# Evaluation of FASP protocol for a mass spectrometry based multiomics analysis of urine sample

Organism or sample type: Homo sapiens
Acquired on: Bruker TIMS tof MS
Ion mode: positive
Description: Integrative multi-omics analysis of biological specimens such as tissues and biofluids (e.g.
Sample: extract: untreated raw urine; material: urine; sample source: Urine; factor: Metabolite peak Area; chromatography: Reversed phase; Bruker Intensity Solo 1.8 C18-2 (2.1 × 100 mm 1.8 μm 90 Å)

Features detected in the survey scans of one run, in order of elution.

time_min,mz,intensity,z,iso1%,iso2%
8.39,241.176,5.2e3,-,-,-
8.39,223.166,5.1e3,-,-,-
8.39,233.116,3.3e3,-,-,-
8.39,311.144,8.7e3,-,-,-
8.39,300.702,4.2e3,-,-,-
8.39,85.027,3.2e3,-,-,-
8.39,517.128,2.7e3,1,31,-
8.39,332.185,2.7e3,-,-,-
8.39,287.196,2.6e3,-,-,-
8.40,235.166,2.2e3,-,-,-
8.40,135.042,2.1e3,-,-,-
8.40,409.145,2.0e3,1,38,-
8.41,363.212,6.8e3,1,25,-
8.41,271.202,4.5e3,1,23,-
8.41,457.198,3.9e3,-,-,-
8.41,361.134,3.7e3,-,-,-
8.41,326.228,3.0e3,1,20,-
8.41,509.231,2.3e3,1,48,-
8.41,342.259,2.2e3,-,-,-
8.41,362.249,1.9e3,-,-,-
8.41,431.181,1.8e3,-,-,-
8.41,237.145,1.7e3,-,-,-
8.42,444.305,5.9e3,1,36,11
8.43,468.198,6.2e3,1,43,-
8.44,593.325,4.5e3,1,40,-
8.44,591.310,3.7e3,1,43,-
8.44,519.213,3.1e3,1,40,-
8.44,497.231,2.8e3,-,-,-
8.44,237.181,2.8e3,-,-,-
8.44,304.114,2.6e3,-,-,-
8.44,345.270,1.8e3,-,-,-
8.44,209.114,1.8e3,-,-,-
8.45,211.166,9.3e3,1,16,-
8.45,285.181,6.2e3,1,29,-
8.45,321.201,5.3e3,-,-,-
8.45,289.034,5.2e3,1,18,-
8.45,347.165,4.7e3,1,24,-
8.45,257.186,4.6e3,1,25,-
8.45,366.191,3.8e3,-,-,-
8.45,557.263,3.5e3,1,31,-
8.45,514.258,3.1e3,1,40,-
8.45,318.206,2.9e3,-,-,-
8.45,169.120,2.1e3,-,-,-
8.45,239.175,2.0e3,-,-,-
8.46,153.125,3.7e3,-,-,-
8.46,263.088,3.7e3,1,17,-
8.46,479.221,3.1e3,1,30,-
8.46,135.115,2.5e3,-,-,-
8.46,227.067,1.9e3,-,-,-
8.47,369.147,8.8e3,1,20,-
8.47,303.130,4.1e3,-,-,-
8.47,383.092,2.4e3,1,36,-
8.48,430.326,4.8e3,1,32,-
8.49,787.354,3.1e3,1,48,-
8.49,565.255,2.8e3,1,34,-
8.49,74.014,2.0e3,-,-,-
8.49,367.185,1.8e3,-,-,-
8.50,525.262,2.6e3,-,-,-
8.50,409.178,2.5e3,-,-,-
8.50,213.088,2.0e3,-,-,-
8.51,271.182,4.1e3,-,-,-
8.51,356.238,4.0e3,1,26,-
8.51,344.238,3.7e3,-,-,-
8.51,332.226,3.5e3,-,-,-
8.51,414.225,2.7e3,1,29,-
8.51,416.347,1.9e3,-,-,-
8.51,317.109,1.8e3,-,-,-
8.51,255.156,1.7e3,-,-,-
8.52,507.252,3.1e3,-,-,-
8.54,349.233,6.0e3,1,29,-
8.54,354.223,5.3e3,1,30,-
8.54,125.094,5.0e3,-,-,-
8.54,321.090,4.4e3,-,-,-
8.54,370.254,4.3e3,1,22,-
8.54,101.070,4.3e3,-,-,-
8.54,490.258,3.9e3,-,-,-
8.54,62.014,3.9e3,-,-,-
8.54,795.250,3.3e3,1,49,17
8.54,269.086,2.7e3,-,-,-
8.54,367.097,1.9e3,-,-,-
8.54,416.259,1.8e3,1,36,-
8.55,63.022,5.2e3,-,-,-
8.55,61.006,4.2e3,-,-,-
8.56,142.063,4.8e3,-,-,-
8.56,253.150,4.6e3,1,17,-
8.56,89.037,4.0e3,-,-,-
8.56,84.043,3.1e3,-,-,-
8.56,317.207,2.4e3,-,-,-
8.56,474.168,1.9e3,-,-,-
8.57,402.280,3.0e3,1,31,-
8.57,173.054,2.4e3,-,-,-
8.58,129.064,7.5e3,-,-,-
8.58,560.320,2.8e3,-,-,-
8.58,142.121,2.5e3,-,-,-
8.58,541.257,2.2e3,-,-,-
8.58,414.331,2.2e3,1,23,-
8.58,566.279,2.1e3,-,-,-
8.59,459.204,5.4e3,1,29,-
8.59,77.038,2.9e3,-,-,-
8.59,201.088,2.5e3,-,-,-
8.60,573.150,7.2e3,1,27,9
8.60,130.063,6.8e3,-,-,-
8.60,103.053,5.3e3,-,-,-
8.60,507.216,4.8e3,1,29,-
8.60,189.088,4.4e3,-,-,-
8.60,172.073,4.4e3,-,-,-
8.60,211.091,3.2e3,-,-,-
8.60,552.172,2.9e3,1,28,-
8.60,310.694,2.8e3,-,-,-
8.60,464.154,2.3e3,-,-,-
8.61,251.124,8.1e3,1,17,-
8.61,453.337,5.0e3,2,59,-
8.61,342.223,4.1e3,-,-,-
8.61,85.027,3.3e3,-,-,-
8.62,289.215,3.5e3,-,-,-
8.63,565.276,7.4e3,-,-,-
8.63,511.247,2.2e3,1,50,-
8.63,299.196,2.0e3,-,-,-
8.64,332.238,7.6e3,1,23,-
8.64,228.060,7.0e3,1,17,-
8.64,501.223,2.2e3,-,-,-
8.64,347.217,2.0e3,-,-,-
8.65,463.151,8.7e3,-,-,-
8.65,501.201,6.7e3,1,26,-
8.65,265.140,6.4e3,1,17,-
8.65,247.129,4.2e3,-,-,-
8.65,151.073,3.9e3,-,-,-
8.65,51.022,3.8e3,-,-,-
8.65,53.038,3.7e3,-,-,-
8.65,207.101,3.4e3,-,-,-
8.65,241.140,3.1e3,-,-,-
8.65,50.014,2.9e3,-,-,-
8.65,191.140,2.5e3,-,-,-
8.65,403.227,2.4e3,-,-,-
8.66,331.170,6.0e3,-,-,-
8.66,303.127,5.1e3,1,18,-
8.66,371.163,5.0e3,-,-,-
8.66,292.114,4.9e3,-,-,-
8.66,646.240,4.6e3,1,31,-
8.66,277.140,4.0e3,-,-,-
8.66,205.083,3.9e3,-,-,-
8.66,235.130,3.2e3,1,23,-
8.66,398.248,2.7e3,1,23,-
8.66,574.260,1.9e3,1,44,-
8.66,175.073,1.8e3,-,-,-
8.66,204.084,1.7e3,-,-,-
8.67,748.343,6.2e3,1,53,17
8.67,412.209,5.2e3,-,-,-
8.67,176.068,2.1e3,-,-,-
8.67,263.087,2.0e3,-,-,-
8.68,295.201,9.2e3,-,-,-
8.68,203.067,8.7e3,-,-,-
8.68,134.094,8.3e3,-,-,-
8.69,278.098,2.9e3,-,-,-
8.69,411.158,2.7e3,1,27,-
8.69,277.159,2.2e3,-,-,-
8.69,209.151,2.0e3,-,-,-
8.69,195.063,1.7e3,-,-,-
8.70,385.143,2.0e3,-,-,-
8.70,176.105,1.8e3,-,-,-
8.70,388.316,1.8e3,1,32,-
8.71,295.150,5.8e3,1,25,-
8.71,195.135,2.5e3,-,-,-
8.71,425.136,2.1e3,1,40,-
8.71,440.273,2.0e3,-,-,-
8.71,283.202,1.8e3,-,-,-
8.72,565.254,7.8e3,1,33,-
8.72,367.243,4.0e3,1,20,-
8.73,603.304,8.6e3,1,36,-
8.73,349.232,7.9e3,1,23,-
8.73,525.262,6.3e3,1,29,-
8.73,560.299,5.5e3,1,35,-
8.73,471.231,3.5e3,-,-,-
8.73,361.196,3.3e3,1,36,-
8.73,459.231,2.7e3,1,35,-
8.73,296.205,2.4e3,-,-,-
8.73,585.294,2.3e3,1,46,-
8.73,265.146,2.2e3,2,44,-
8.73,277.191,2.0e3,-,-,-
8.73,273.156,1.9e3,-,-,-
8.73,436.246,1.8e3,-,-,-
8.74,253.151,8.7e3,1,18,-
8.74,529.287,8.6e3,1,32,9
8.74,411.195,7.5e3,-,-,-
8.74,197.126,4.7e3,1,17,-
8.74,221.125,3.8e3,1,16,-
8.74,263.135,3.3e3,-,-,-
8.74,329.134,2.7e3,-,-,-
8.74,73.027,2.1e3,-,-,-
8.75,469.198,9.4e3,1,25,12
8.75,511.276,5.8e3,1,29,-
8.75,253.176,5.4e3,1,20,-
8.75,509.266,4.9e3,1,32,-
8.75,227.124,3.5e3,1,23,-
8.75,311.160,3.4e3,1,28,-
8.75,217.156,2.1e3,-,-,-
8.75,161.057,1.9e3,-,-,-
8.75,397.217,1.8e3,-,-,-
8.76,276.156,8.6e3,-,-,-
8.76,455.217,6.8e3,1,27,-
8.76,466.201,6.2e3,-,-,-
8.76,221.187,4.2e3,-,-,-
8.76,415.227,3.2e3,1,36,-
8.76,527.277,2.0e3,-,-,-
8.76,55.054,1.8e3,-,-,-
8.76,571.134,1.7e3,-,-,-
8.77,203.176,3.2e3,-,-,-
8.77,267.118,3.2e3,-,-,-
8.77,305.181,3.0e3,-,-,-
8.77,261.125,1.8e3,-,-,-
8.78,363.100,5.1e3,-,-,-
8.78,290.172,3.2e3,1,29,-
8.78,305.098,2.5e3,-,-,-
8.78,356.116,1.8e3,-,-,-
8.79,400.264,5.6e3,-,-,-
8.79,253.119,2.4e3,-,-,-
8.79,187.073,2.3e3,-,-,-
8.79,537.226,1.8e3,1,42,-
8.79,337.102,1.7e3,-,-,-
8.80,133.063,8.2e3,1,13,-
8.80,447.217,2.6e3,1,30,-
8.80,539.241,2.3e3,1,42,-
8.80,149.057,1.8e3,-,-,-
8.80,239.197,1.7e3,-,-,-
8.81,429.206,3.9e3,-,-,-
8.81,107.048,2.8e3,-,-,-
8.81,477.256,2.8e3,1,33,-
8.81,345.201,2.7e3,-,-,-
8.81,379.206,2.5e3,1,40,-
8.81,482.239,1.8e3,-,-,-
8.82,514.258,4.0e3,-,-,-
8.82,60.080,3.3e3,-,-,-
8.82,412.315,2.2e3,1,27,-
8.83,355.112,6.8e3,-,-,-
8.83,558.266,2.7e3,1,32,-
8.84,424.194,6.9e3,1,25,-
8.85,283.162,4.6e3,1,19,-
8.85,85.027,3.1e3,-,-,-
8.86,165.089,3.3e3,-,-,-
8.86,536.189,2.9e3,-,-,-
8.87,305.206,5.6e3,1,21,-
8.87,481.235,5.6e3,-,-,-
8.87,751.403,4.2e3,1,55,-
8.87,722.310,3.4e3,1,65,-
8.87,311.196,2.9e3,-,-,-
8.87,476.183,1.9e3,-,-,-
8.87,542.260,1.8e3,-,-,-
8.88,81.069,2.6e3,-,-,-
8.88,61.010,2.3e3,-,-,-
8.88,95.084,2.1e3,-,-,-
8.88,197.187,1.8e3,-,-,-
8.89,278.171,9.1e3,-,-,-
8.89,557.263,9.1e3,-,-,-
8.89,239.176,5.3e3,-,-,-
8.89,286.184,3.2e3,-,-,-
8.89,744.388,3.2e3,1,54,-
8.89,135.115,2.9e3,-,-,-
8.89,334.199,2.7e3,-,-,-
8.89,413.209,2.4e3,1,34,-
8.89,524.249,2.3e3,-,-,-
8.89,373.216,1.8e3,-,-,-
8.89,269.186,1.8e3,-,-,-
8.90,153.125,5.9e3,1,11,-
8.90,261.120,3.4e3,-,-,-
8.90,171.136,2.7e3,-,-,-
8.90,447.228,2.4e3,1,36,-
8.90,466.310,2.0e3,-,-,-
8.90,451.259,1.9e3,-,-,-
8.91,507.252,6.1e3,-,-,-
8.91,69.069,2.0e3,-,-,-
8.91,253.191,1.9e3,1,27,-
8.92,523.246,7.4e3,-,-,-
8.92,541.257,4.8e3,-,-,-
8.92,201.161,4.3e3,1,13,-
8.92,354.222,3.8e3,-,-,-
8.92,219.171,3.7e3,1,21,-
8.92,513.292,3.7e3,1,36,-
8.92,435.193,2.5e3,-,-,-
8.92,505.236,2.4e3,1,29,-
8.92,317.206,2.2e3,1,35,-
8.93,601.288,8.2e3,1,34,-
8.93,563.238,8.0e3,1,33,-
8.93,363.212,6.6e3,1,26,-
8.93,558.283,5.5e3,-,-,-
8.93,239.161,4.8e3,1,16,-
8.93,415.190,3.2e3,-,-,-
8.93,271.202,3.0e3,-,-,-
8.93,279.155,2.8e3,-,-,-
8.93,472.212,2.8e3,1,32,-
8.93,477.166,2.2e3,-,-,-
8.93,221.150,2.8e3,-,-,-
8.93,257.171,2.2e3,-,-,-
8.93,299.196,1.9e3,-,-,-
8.93,430.289,1.9e3,-,-,-
8.93,433.201,1.8e3,-,-,-
8.94,455.183,4.7e3,1,25,-
8.94,397.180,2.0e3,1,34,-
8.95,414.331,7.9e3,1,27,-
8.95,335.217,1.8e3,-,-,-
8.95,279.174,1.7e3,-,-,-
8.96,320.145,5.6e3,-,-,-
8.96,367.242,3.6e3,-,-,-
8.96,255.192,2.4e3,-,-,-
8.96,272.164,1.8e3,-,-,-
8.96,434.175,1.8e3,-,-,-
8.97,525.262,9.5e3,1,34,-
8.97,565.254,8.1e3,1,34,-
8.97,505.201,5.8e3,1,39,-
8.97,345.184,4.3e3,-,-,-
8.97,489.241,3.8e3,-,-,-
8.97,508.255,2.3e3,1,28,-
8.97,203.067,2.2e3,-,-,-
8.98,492.126,5.5e3,1,29,-
8.98,250.213,2.2e3,-,-,-
8.98,383.092,2.1e3,-,-,-
8.98,574.259,1.8e3,1,40,-
8.99,292.188,4.7e3,-,-,-
8.99,253.140,2.6e3,-,-,-
8.99,289.212,2.2e3,-,-,-
8.99,287.196,2.0e3,-,-,-
8.99,373.142,1.8e3,-,-,-
9.00,483.227,8.2e3,1,32,-
9.00,94.031,1.9e3,-,-,-
9.00,227.138,1.9e3,-,-,-
9.01,307.197,8.8e3,1,19,-
9.01,343.134,7.5e3,1,17,-
9.01,420.180,5.4e3,-,-,-
9.01,644.273,3.3e3,-,-,-
9.01,463.186,2.9e3,-,-,-
9.01,326.192,2.5e3,-,-,-
9.01,217.156,2.3e3,-,-,-
9.01,325.123,2.3e3,-,-,-
9.01,149.094,2.2e3,-,-,-
9.01,207.099,1.9e3,-,-,-
9.01,232.982,1.9e3,-,-,-
9.02,271.161,7.6e3,-,-,-
9.02,511.247,4.3e3,1,34,-
9.02,249.108,4.1e3,-,-,-
9.02,167.104,4.0e3,-,-,-
9.02,411.157,3.4e3,1,24,-
9.02,293.142,2.5e3,-,-,-
9.02,449.248,1.9e3,-,-,-
9.03,435.122,4.1e3,-,-,-
9.03,468.216,3.6e3,-,-,-
9.03,259.093,3.4e3,1,23,-
9.03,130.048,2.8e3,-,-,-
9.03,307.111,2.2e3,-,-,-
9.05,464.211,4.4e3,-,-,-
9.05,467.193,2.0e3,-,-,-
9.06,260.190,3.9e3,-,-,-
9.07,130.063,2.0e3,-,-,-
9.08,524.242,4.5e3,1,42,-
9.08,219.099,2.3e3,-,-,-
9.09,226.141,2.5e3,-,-,-
9.10,299.233,5.1e3,-,-,-
9.10,247.130,2.1e3,-,-,-
9.10,250.107,2.0e3,-,-,-
9.10,233.151,1.9e3,-,-,-
9.10,227.125,1.9e3,-,-,-
9.11,281.222,3.8e3,1,23,-
9.12,486.167,5.1e3,1,31,-
9.12,473.247,4.2e3,-,-,-
9.12,187.145,1.9e3,-,-,-
9.13,435.216,9.7e3,1,23,9
9.13,549.260,2.7e3,1,38,-
9.13,69.069,2.6e3,-,-,-
9.13,197.151,2.1e3,-,-,-
9.13,314.729,1.8e3,-,-,-
9.14,381.185,6.8e3,1,23,-
9.14,205.156,5.1e3,-,-,-
9.14,452.243,3.1e3,1,33,-
9.14,67.053,1.9e3,-,-,-
9.14,473.171,1.8e3,-,-,-
9.15,202.214,3.7e3,1,16,-
9.15,333.237,2.6e3,1,28,-
9.15,413.173,2.5e3,-,-,-
9.16,255.155,7.5e3,1,21,39
9.17,292.154,5.4e3,-,-,-
9.17,533.265,4.0e3,-,-,-
9.17,751.404,3.7e3,1,49,20
9.17,479.168,2.7e3,-,-,-
9.17,275.127,2.6e3,-,-,-
9.17,571.315,2.3e3,1,31,-
9.17,463.151,2.2e3,1,30,-
9.17,290.138,2.0e3,-,-,-
9.17,263.125,1.8e3,-,-,-
9.18,326.228,6.7e3,1,22,-
9.18,491.257,4.4e3,-,-,-
9.18,265.140,2.7e3,1,22,-
9.18,151.073,2.1e3,-,-,-
9.18,475.262,2.1e3,1,29,-
9.18,509.266,2.0e3,1,33,-
9.18,423.159,1.9e3,-,-,-
9.19,603.304,8.4e3,-,-,-
9.19,297.217,6.5e3,1,27,-
9.19,290.265,3.1e3,-,-,-
9.19,283.202,2.2e3,-,-,-
9.19,337.233,1.8e3,-,-,-
9.19,1049.518,1.8e3,1,58,32
9.20,301.212,9.8e3,1,22,-
